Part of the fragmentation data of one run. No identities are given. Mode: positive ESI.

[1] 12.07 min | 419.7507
#Peak m/z	rel_int
86.0980	341
95.0859	139
167.0315	150
170.0167	139
171.1353	156
180.9800	162
181.0208	139
184.0748	999
184.8821	173
185.0544	144
189.1372	162
193.0514	150
198.9985	133
208.0042	133
209.0772	133
210.0184	144
210.0622	156
211.0446	173
220.9925	191
243.0471	162
244.0641	150
249.0291	150
283.9973	167
289.8492	196
316.1487	150
322.0503	133
325.0335	144
352.1898	139
361.1136	133
361.1689	271
362.1714	208
364.1544	173
390.1315	399
397.2714	139
413.3571	162
417.1525	133

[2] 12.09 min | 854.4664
#Peak m/z	rel_int
135.1177	27
146.9770	56
160.8160	33
184.0742	186
185.0280	27
194.9415	32
208.9329	30
226.0415	31
244.9271	27
246.9050	62
269.0144	36
278.9957	26
285.0045	38
303.9813	39
305.9811	999
306.9818	147
307.9816	58
347.0339	31
371.0974	27
476.3062	30
549.4942	34
610.5779	28
625.5201	28
671.5046	35
713.4308	35
738.6869	37
777.5170	30
795.5235	33
807.5245	35
833.4805	53
834.4802	62
850.5032	48
850.6013	49
852.4629	112
852.5478	50
854.4638	653

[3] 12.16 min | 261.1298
#Peak m/z	rel_int
173.2028	100
203.1035	100
215.8872	100
220.1328	76
227.9711	88
256.9086	103
261.1297	999

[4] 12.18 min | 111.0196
#Peak m/z	rel_int
78.9979	146
79.9978	314
83.9973	270
88.0042	211
97.0080	999
97.9951	139
98.0075	233
99.9980	219
100.0134	182
106.0148	248
106.0793	175
107.0143	204
109.0173	190

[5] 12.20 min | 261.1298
#Peak m/z	rel_int
134.9976	72
161.0823	66
184.8867	89
189.0831	116
192.1029	42
193.8742	63
203.0715	51
214.1269	45
215.8914	110
261.1302	999

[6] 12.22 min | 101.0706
#Peak m/z	rel_int
100.0718	76
101.0006	106
101.0547	174
101.0715	999

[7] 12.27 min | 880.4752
#Peak m/z	rel_int
86.0979	163
146.9852	131
151.1465	80
184.0705	299
185.0812	80
217.1054	131
227.0503	87
230.2010	97
246.9021	109
260.9225	112
267.9990	119
282.9862	117
283.9276	78
283.9949	151
289.9889	80
302.0156	78
305.9786	907
306.9769	236
323.0193	80
365.2832	97
502.3129	80
526.3431	73
539.1965	117
563.2783	75
599.2520	85
625.5066	80
755.5395	131
776.5289	70
783.6132	73
823.6791	78
834.0248	70
858.5745	80
860.4215	80
877.4446	70
878.4144	78
880.4837	999

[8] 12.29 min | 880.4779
#Peak m/z	rel_int
110.1002	36
123.1195	41
145.8953	61
159.0818	38
184.0710	157
210.9490	45
220.2112	36
246.9047	68
259.9949	41
268.0056	82
303.9763	44
305.9281	51
305.9777	999
306.9816	223
307.9942	51
310.2823	38
441.2393	39
476.3085	82
498.0793	39
543.3698	38
561.5541	38
576.4979	83
599.1425	39
626.2480	45
729.5228	51
735.4518	63
754.5151	99
755.5349	41
795.5267	50
841.5380	38
859.4918	67
860.4822	74
877.4708	68
878.4856	58
878.5779	39
880.4738	852

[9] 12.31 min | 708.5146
#Peak m/z	rel_int
125.0004	50
184.0718	999
185.0779	50
186.0811	21
211.0262	22
251.0437	33
327.0776	81
383.1414	65
384.1393	26
429.0840	26
439.2009	98
495.2666	156
496.2551	67
527.7372	21
551.2572	37
551.3222	124
552.3212	36
563.4002	21
567.3348	23
607.3909	255
608.3930	58
609.4034	21
663.4497	192
664.4525	112
704.8014	21
705.5851	40
705.7884	21
705.9612	21
706.5404	361
706.7767	51
708.5097	352

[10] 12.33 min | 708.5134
#Peak m/z	rel_int
87.0475	54
124.9966	52
164.0203	35
171.0794	22
184.0731	999
185.0753	114
251.0437	22
295.2285	31
307.1006	21
327.0826	25
383.1424	35
439.2040	235
495.2633	166
496.2725	84
497.2645	24
551.3300	177
552.2997	35
552.3459	45
588.8685	21
607.3906	235
608.3937	95
663.4527	286
664.4607	140
665.4454	24
665.4881	22
687.3906	25
700.3903	29
704.9893	22
705.4374	32
705.4811	46
705.5190	55
705.5640	30
706.4405	35
706.5404	520
706.7816	45
708.5139	435

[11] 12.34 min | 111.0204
#Peak m/z	rel_int
88.0030	311
97.0116	999
106.0152	733

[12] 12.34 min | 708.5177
#Peak m/z	rel_int
125.0014	34
184.0725	999
185.0793	72
226.0375	26
250.8432	42
327.0829	69
328.0811	53
369.3780	27
370.3657	30
383.0661	28
383.1408	129
384.1581	40
439.2051	116
440.2094	33
444.0023	31
448.1337	26
495.2664	276
495.5945	30
496.2732	95
496.3487	28
534.6409	30
551.3304	338
552.3372	105
607.3878	238
608.3920	61
637.3204	30
663.4587	323
664.3670	26
664.4575	143
665.4710	99
679.3801	27
705.5096	38
706.4606	36
706.5389	250
706.7917	55
708.5110	438

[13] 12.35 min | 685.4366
#Peak m/z	rel_int
81.0317	17
135.1152	19
144.0844	33
154.9758	34
184.0764	24
212.9910	22
225.0432	19
270.0707	14
279.2139	21
287.2719	15
308.0846	21
310.3221	18
317.2195	28
318.2167	17
324.1986	19
356.0511	17
359.0325	18
365.6688	16
385.2713	17
440.1874	24
450.3118	17
452.5525	22
479.9632	16
496.2664	17
553.2819	14
580.7662	21
610.4078	16
624.4931	21
627.3154	18
651.1472	17
665.4299	17
666.4425	21
677.5511	16
685.4391	999

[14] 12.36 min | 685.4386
#Peak m/z	rel_int
87.0436	20
119.0835	11
183.9781	14
184.0737	15
203.1134	8
213.1027	17
225.0493	17
247.1248	15
263.2302	11
267.0029	10
267.1134	15
270.0600	14
283.2724	12
287.1838	10
300.0607	8
317.2107	34
329.0836	11
334.1820	16
334.8221	10
355.0688	9
359.0365	11
429.0735	15
440.1913	15
496.2789	29
522.3874	16
537.6196	12
554.3402	12
558.9534	12
622.0819	9
643.9682	10
665.4748	16
667.3931	19
682.5881	12
682.7290	9
683.4962	26
685.4376	999

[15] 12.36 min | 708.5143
#Peak m/z	rel_int
86.0955	37
102.1290	35
125.0002	77
137.1341	26
184.0743	999
185.0779	79
186.0805	38
251.0466	73
327.0767	93
328.0663	37
373.1003	30
383.1421	118
384.1546	31
396.1307	27
437.1929	31
439.2070	234
440.2127	122
495.2679	342
496.2733	118
497.2368	32
497.2820	32
551.3281	214
552.3378	119
564.5388	37
606.8555	33
607.3953	351
608.3975	154
609.4037	76
628.4886	31
663.4550	324
664.4611	263
665.5084	31
666.4643	32
706.5443	311
706.7849	49
708.5145	409

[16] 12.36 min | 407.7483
#Peak m/z	rel_int
81.0674	120
95.0865	139
124.9996	120
143.9769	130
144.9771	171
155.9890	111
163.0140	393
170.9789	153
171.9893	153
179.0559	116
180.0384	171
184.0719	426
184.1112	102
186.9845	134
189.0072	240
193.0292	139
199.9403	166
207.0669	166
211.0034	106
237.0466	125
239.0701	134
242.0166	287
243.0490	111
261.0032	111
264.1330	111
270.0153	116
306.0486	190
310.0664	106
324.6877	130
334.1737	231
335.1524	180
337.1641	999
338.1642	236
339.1117	111
339.1569	208
407.7462	356

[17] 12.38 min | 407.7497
#Peak m/z	rel_int
102.0873	130
109.1059	125
124.9969	287
131.0792	116
150.9868	107
153.9931	170
163.0185	264
167.0355	202
169.0142	107
174.9909	224
176.9862	107
181.0268	107
184.0709	519
185.0097	246
185.0523	179
195.0858	161
198.9977	157
199.0597	107
225.0393	296
231.0970	125
235.2065	125
241.1046	125
251.0909	134
266.0720	175
280.1101	233
290.1339	143
308.1091	121
315.1847	139
330.6573	148
337.1715	999
338.1784	130
339.1585	381
341.1731	237
349.1914	121
388.3006	157
407.7450	511

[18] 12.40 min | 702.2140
#Peak m/z	rel_int
147.0643	128
167.0545	146
184.0733	845
207.0325	212
223.0624	674
224.0644	148
225.0418	609
266.9965	252
268.9846	97
281.0530	255
285.0076	241
297.0818	280
299.0623	620
300.0646	306
315.0922	135
337.2722	267
341.0160	194
355.0708	995
356.0714	296
357.0691	213
358.0648	112
359.0270	503
360.0327	131
364.2599	165
371.1008	999
372.1038	341
373.0998	267
429.0901	567
445.1180	769
446.1177	288
447.1168	130
519.1446	123
667.1733	99
698.9625	150
700.5302	196
702.2132	130

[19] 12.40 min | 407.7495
#Peak m/z	rel_int
85.1032	339
87.1015	148
129.0706	152
142.9776	110
149.1339	127
150.9758	119
153.0191	123
157.0072	114
172.0041	119
172.9915	144
176.9877	148
184.0748	195
184.9903	190
185.0157	148
188.9991	102
192.9879	119
199.0004	190
209.9379	152
211.0204	110
225.0419	161
226.0108	119
229.0385	157
258.0028	326
269.0066	152
270.0016	114
289.1426	148
334.1712	114
335.1789	119
337.1649	999
338.1632	275
339.1685	216
341.1649	106
371.6943	174
381.2017	119
405.1729	114
407.7521	567

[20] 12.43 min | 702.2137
#Peak m/z	rel_int
167.0579	63
184.0712	435
207.0314	80
223.0602	387
224.0632	60
225.0407	149
266.9978	137
281.0513	155
283.0315	83
285.0099	153
297.0811	183
299.0585	201
300.0781	85
337.2671	189
338.2775	71
341.0103	73
355.0696	482
356.0654	96
357.0681	90
359.0275	176
364.2680	77
371.0998	999
372.1010	247
373.1032	108
429.0864	223
430.0861	134
431.0825	75
445.1176	485
446.1207	162
447.1128	117
519.1379	67
669.1677	61
698.4512	93
698.9479	73
700.5302	190
702.2175	100

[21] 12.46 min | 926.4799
#Peak m/z	rel_int
146.9790	100
184.0732	999
223.0648	120
225.0442	55
261.1169	48
267.0003	135
281.0506	129
297.0834	130
300.0590	48
305.9840	115
355.0668	250
356.0644	54
357.0698	119
359.0258	71
361.0239	45
371.0948	140
372.1046	66
429.0900	188
445.1245	131
447.1012	66
575.5101	88
721.4599	63
758.5685	540
759.5607	151
760.5780	65
780.5479	261
781.5562	139
782.5567	79
880.4711	106
881.4827	76
889.2205	44
922.0120	99
922.4703	76
923.0218	123
923.4682	44
924.2808	93

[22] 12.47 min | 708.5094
#Peak m/z	rel_int
184.0738	714
185.0771	67
189.1610	30
251.0455	85
252.0538	29
283.2753	42
289.1740	28
300.0585	38
321.2847	29
327.0757	111
383.1343	207
384.1393	59
439.2044	682
440.2021	96
449.4776	36
454.4890	29
495.2636	537
496.2717	270
497.2617	70
498.2751	44
551.3217	384
552.3253	167
553.3372	37
607.2988	28
607.3873	450
608.3922	250
609.3876	47
663.4523	845
664.4534	239
665.4669	52
705.5178	51
705.6120	34
706.3925	48
706.4814	31
706.5459	203
708.5108	999

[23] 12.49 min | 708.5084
#Peak m/z	rel_int
184.0712	769
185.0718	107
233.1794	36
243.1747	40
247.1727	47
327.0755	123
338.7300	39
349.3994	36
365.1177	54
383.1006	35
383.1367	142
384.1363	90
439.2015	427
440.2025	84
492.7336	35
495.2676	680
496.2684	286
497.2759	68
510.1598	46
523.4612	49
551.1754	38
551.3256	514
552.2081	39
552.3265	253
606.3142	56
606.4141	51
607.3904	706
608.3963	304
663.3544	39
663.4500	707
664.4589	380
665.4586	127
705.4655	45
705.5806	94
706.5452	274
708.5099	999

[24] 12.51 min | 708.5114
#Peak m/z	rel_int
111.1128	31
174.1302	31
184.0079	33
184.0720	550
252.0516	40
299.0725	30
307.1130	49
327.0814	111
367.2838	31
371.0767	58
374.1057	41
375.0802	35
383.1434	227
439.2036	214
440.2097	103
480.5285	30
495.2030	32
495.2618	626
495.3296	32
496.2697	96
550.3620	32
551.3265	495
552.3319	264
553.3405	38
557.8008	33
607.3912	723
608.3890	193
663.3511	64
663.4514	602
664.4547	315
665.4755	33
706.4981	79
706.5468	160
706.6655	36
706.7579	54
708.5077	999

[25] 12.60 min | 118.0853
#Peak m/z	rel_int
116.9724	134
117.0659	59
117.9563	92
118.0843	999
118.1292	134

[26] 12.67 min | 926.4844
#Peak m/z	rel_int
123.1162	45
124.9972	45
146.9821	139
162.9593	48
183.1229	40
184.0729	999
185.0780	50
218.9534	41
265.0981	44
305.9391	78
305.9794	137
355.0695	40
363.2504	40
429.0060	39
575.4975	73
603.5585	60
623.5074	58
721.4727	42
722.4755	72
755.5305	57
758.5701	591
759.5690	159
760.5807	39
780.5533	260
781.5492	150
782.5616	73
880.4675	90
881.4727	89
882.5037	40
922.0159	253
922.4698	82
923.0170	150
923.5080	52
923.6974	61
924.0113	50
924.4885	39

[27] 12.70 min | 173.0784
#Peak m/z	rel_int
100.0743	86
113.0695	61
130.0571	47
151.9398	64
173.0784	999

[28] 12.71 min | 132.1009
#Peak m/z	rel_int
86.0969	885
88.0054	180
106.0166	374
111.0194	488
120.0260	194
121.9650	260
122.9645	142
132.1043	999

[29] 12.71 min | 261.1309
#Peak m/z	rel_int
123.0433	60
149.1323	57
150.1114	38
155.0607	51
179.1046	35
184.1095	40
184.8876	82
219.9895	44
233.9008	51
245.1577	46
261.1311	999

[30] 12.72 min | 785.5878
#Peak m/z	rel_int
124.9986	27
146.9814	37
184.0728	999
185.0749	67
781.5542	93
782.5634	130
783.5668	52
785.5889	285

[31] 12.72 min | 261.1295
#Peak m/z	rel_int
116.9753	70
186.9927	30
195.9965	73
219.1331	53
229.8879	50
233.9046	45
243.1145	75
244.1193	50
251.9170	90
258.8844	80
261.1321	999

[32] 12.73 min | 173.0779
#Peak m/z	rel_int
90.9784	55
130.0594	59
130.0822	50
131.0605	47
133.9325	45
173.0780	999

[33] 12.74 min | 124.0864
#Peak m/z	rel_int
123.0546	628
123.0914	224
123.1177	42
123.9600	32
124.0384	397
124.0870	999

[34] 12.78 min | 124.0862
#Peak m/z	rel_int
107.0612	23
124.0860	999

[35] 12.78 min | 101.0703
#Peak m/z	rel_int
98.0059	42
101.0699	999

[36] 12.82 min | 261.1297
#Peak m/z	rel_int
123.0416	58
155.0537	63
161.0952	104
204.1144	66
210.8956	92
218.1274	72
220.8680	52
230.8843	49
231.9070	43
261.1318	999

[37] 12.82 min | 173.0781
#Peak m/z	rel_int
90.9771	59
112.1160	67
130.0614	93
133.9297	48
153.9377	75
154.9333	64
173.0765	999

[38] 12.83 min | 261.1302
#Peak m/z	rel_int
80.9456	55
80.9631	73
115.9668	42
122.0332	55
165.1102	22
203.0680	36
216.0911	59
221.8767	36
225.1200	69
230.8465	34
233.9045	73
245.0947	30
252.9079	32
254.7771	45
256.8916	42
261.1297	999

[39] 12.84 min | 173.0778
#Peak m/z	rel_int
130.0601	129
133.9303	53
173.0766	999

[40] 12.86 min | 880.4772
#Peak m/z	rel_int
146.9875	39
173.0759	37
189.1337	39
203.1277	47
230.9333	39
246.9108	67
264.2691	66
268.0050	40
283.0214	62
284.9953	37
303.9744	53
305.9802	999
306.9785	302
307.9846	49
334.0807	43
371.0866	69
575.4859	55
599.5000	47
601.5225	53
618.2542	40
647.4425	39
722.2900	40
749.5135	40
822.3667	37
843.6634	40
853.2452	51
859.5135	47
866.5010	51
877.4578	38
877.5753	49
877.6578	48
878.2834	186
878.3491	48
878.4689	141
878.5878	50
880.4774	876

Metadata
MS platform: maXis
Run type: pooled QC
Data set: CalTech murine model autism study
